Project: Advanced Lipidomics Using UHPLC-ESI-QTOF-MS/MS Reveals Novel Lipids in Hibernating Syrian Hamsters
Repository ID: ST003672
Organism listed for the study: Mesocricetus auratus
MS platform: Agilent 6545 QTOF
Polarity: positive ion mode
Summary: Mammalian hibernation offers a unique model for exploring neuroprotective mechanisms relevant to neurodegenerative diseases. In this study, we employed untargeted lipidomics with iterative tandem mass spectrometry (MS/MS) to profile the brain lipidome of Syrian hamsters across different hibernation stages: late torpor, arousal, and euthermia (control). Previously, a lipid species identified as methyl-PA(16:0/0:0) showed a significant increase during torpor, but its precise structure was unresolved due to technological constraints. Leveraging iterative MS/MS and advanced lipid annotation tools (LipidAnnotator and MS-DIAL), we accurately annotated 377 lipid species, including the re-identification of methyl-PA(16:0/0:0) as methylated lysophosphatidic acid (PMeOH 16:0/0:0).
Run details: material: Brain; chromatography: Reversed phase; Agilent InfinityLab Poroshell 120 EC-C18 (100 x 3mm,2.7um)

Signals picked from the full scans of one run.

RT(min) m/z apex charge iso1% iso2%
13.48 941.807 5.8e2 - - -
13.48 456.286 5.4e2 - - -
13.49 806.723 8.9e2 - - -
13.50 741.654 5.9e2 - - -
13.50 128.126 5.6e2 - - -
13.50 216.959 5.1e2 - - -
13.50 919.700 4.5e2 - - -
13.50 832.739 4.4e2 - - -
13.52 1687.469 4.6e2 1 145 -
13.52 295.011 1.0e3 - - -
13.52 898.769 6.1e2 1 85 -
13.53 874.768 6.3e2 - - -
13.54 377.330 6.0e2 - - -
13.55 227.175 4.8e2 - - -
13.56 725.655 6.1e2 1 58 -
13.57 769.710 1.1e3 1 31 -
13.57 226.989 4.8e2 - - -
13.57 702.536 4.5e2 - - -
13.57 773.661 9.7e2 1 49 -
13.58 789.635 9.6e2 - - -
13.58 294.206 4.5e2 - - -
13.59 165.965 5.0e2 - - -
13.61 541.451 4.7e2 - - -
13.61 234.185 5.6e2 - - -
13.61 196.181 5.2e2 - - -
13.61 405.368 4.7e2 - - -
13.61 350.326 4.5e2 - - -
13.62 794.723 1.6e3 - - -
13.62 815.652 4.8e2 1 72 -
13.63 799.677 5.5e2 1 61 -
13.66 429.375 7.5e2 - - -
13.66 157.140 5.1e2 - - -
13.66 906.878 7.6e2 1 48 -
13.67 841.668 5.8e2 - - -
13.67 820.738 1.5e3 - - -
13.67 100.076 5.9e2 - - -
13.68 905.876 9.1e2 - - -
13.68 887.780 1.8e3 - - -
13.68 721.717 8.4e2 - - -
13.70 171.156 8.9e2 - - -
13.70 913.796 8.6e2 1 64 -
13.70 506.389 6.5e2 - - -
13.70 825.694 6.4e2 1 70 -
13.70 128.125 5.6e2 - - -
13.70 846.753 6.5e2 - - -
13.70 178.134 4.5e2 - - -
13.71 888.784 1.1e3 - - -
13.71 953.812 6.6e2 - - -
13.71 722.722 4.6e2 - - -
13.71 608.384 4.4e2 - - -
13.73 889.789 4.5e2 - - -
13.74 118.123 5.6e2 - - -
13.74 327.002 4.5e2 - - -
13.75 435.265 6.2e2 - - -
13.76 723.698 6.3e2 1 67 -
13.76 128.126 5.6e2 - - -
13.76 890.863 5.4e2 1 69 -
13.76 392.288 4.9e2 - - -
13.77 129.109 4.4e2 - - -
13.78 783.726 1.1e3 - - -
13.79 794.807 8.4e2 1 49 -
13.80 787.678 1.0e3 1 49 -
13.80 803.652 7.8e2 1 67 -
13.80 782.723 2.1e3 - - -
13.80 198.994 4.8e2 - - -
13.82 285.030 4.7e2 - - -
13.82 767.723 7.5e2 1 64 -
13.84 813.694 5.8e2 1 53 -
13.84 808.738 1.1e3 - - -
13.84 311.007 4.5e2 - - -
13.85 932.921 4.6e2 - - -
13.85 829.668 5.6e2 - - -
13.85 839.709 5.2e2 - - -
13.86 834.754 9.2e2 - - -
13.86 702.536 4.9e2 - - -
13.86 344.228 1.2e3 - - -
13.88 967.828 1.8e3 1 59 27
13.88 901.798 8.5e2 1 74 -
13.89 385.178 5.1e2 - - -
13.90 140.126 7.0e2 - - -
13.90 142.141 6.3e2 - - -
13.90 926.800 4.6e2 - - -
13.90 932.758 4.6e2 - - -
13.91 948.779 4.6e2 1 79 -
13.93 230.248 4.5e2 - - -
13.93 388.317 5.3e2 - - -
13.97 452.993 5.8e2 - - -
13.98 105.029 1.7e3 - - -
14.00 244.955 4.9e2 - - -
14.03 696.649 4.7e2 - - -
14.03 798.745 7.5e2 - - -
14.03 151.096 5.1e2 - - -
14.04 216.959 4.6e2 - - -
14.04 325.228 4.5e2 - - -
14.04 213.045 6.9e2 - - -
14.05 817.668 1.3e3 1 66 26
14.05 453.398 5.6e2 - - -
14.05 801.694 1.6e3 1 52 20
14.05 157.140 4.8e2 - - -
14.06 900.801 7.1e2 - - -
